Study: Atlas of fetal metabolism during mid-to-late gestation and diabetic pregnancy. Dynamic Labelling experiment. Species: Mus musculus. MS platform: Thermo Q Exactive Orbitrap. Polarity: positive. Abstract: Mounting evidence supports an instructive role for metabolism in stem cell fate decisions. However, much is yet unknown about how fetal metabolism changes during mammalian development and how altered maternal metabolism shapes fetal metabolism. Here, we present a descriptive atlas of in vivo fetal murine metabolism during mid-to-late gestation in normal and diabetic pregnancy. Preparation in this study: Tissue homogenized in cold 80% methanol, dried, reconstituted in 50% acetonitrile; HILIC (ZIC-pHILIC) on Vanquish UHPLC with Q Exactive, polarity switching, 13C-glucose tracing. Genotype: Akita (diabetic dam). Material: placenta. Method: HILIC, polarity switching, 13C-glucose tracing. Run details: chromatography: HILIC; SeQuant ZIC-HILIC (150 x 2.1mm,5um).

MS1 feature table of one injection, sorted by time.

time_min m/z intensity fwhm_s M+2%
9.33 953.0920 3.5e4 20 -
9.33 291.1542 3.2e4 17 -
9.33 953.2913 3.1e4 20 -
9.33 126.0912 2.4e4 54 -
9.33 315.1847 2.4e4 14 -
9.33 952.8905 2.3e4 20 -
9.33 681.6391 1.8e4 17 -
9.33 953.4931 1.8e4 24 -
9.33 295.1489 1.7e4 17 -
9.33 952.6912 1.5e4 14 -
9.33 594.6837 1.3e4 31 -
9.33 594.8095 1.3e4 24 -
9.33 794.0759 1.2e4 24 -
9.33 143.1176 1.1e4 20 -
9.33 611.9304 9.5e3 14 -
9.33 679.3516 9.2e3 24 -
9.33 423.1812 7.4e3 44 -
9.33 206.0890 4.7e3 38 -
9.39 290.1449 5.4e4 17 -
9.39 667.2264 4.4e4 27 -
9.39 262.1385 3.7e4 13 -
9.39 343.1905 2.6e4 13 -
9.39 594.4323 6.6e3 24 -
9.39 202.8854 5.3e3 65 -
9.39 115.0502 5.1e3 58 -
9.45 192.0497 2.9e4 17 -
9.45 145.0492 1.4e4 20 -
9.45 342.1382 8.8e3 20 -
9.45 679.0640 6.3e3 14 -
9.45 166.9746 6.2e3 38 -
9.45 592.9319 5.8e3 20 -
9.45 191.0529 5.6e3 41 -
9.45 175.1186 5.2e3 68 -
9.51 828.0861 8.3e4 24 -
9.51 621.4416 7.6e4 21 -
9.51 621.3163 7.6e4 21 -
9.51 710.3614 7.4e4 24 -
9.51 827.9196 6.2e4 27 -
9.51 621.1911 6.1e4 21 -
9.51 621.5671 6.0e4 17 -
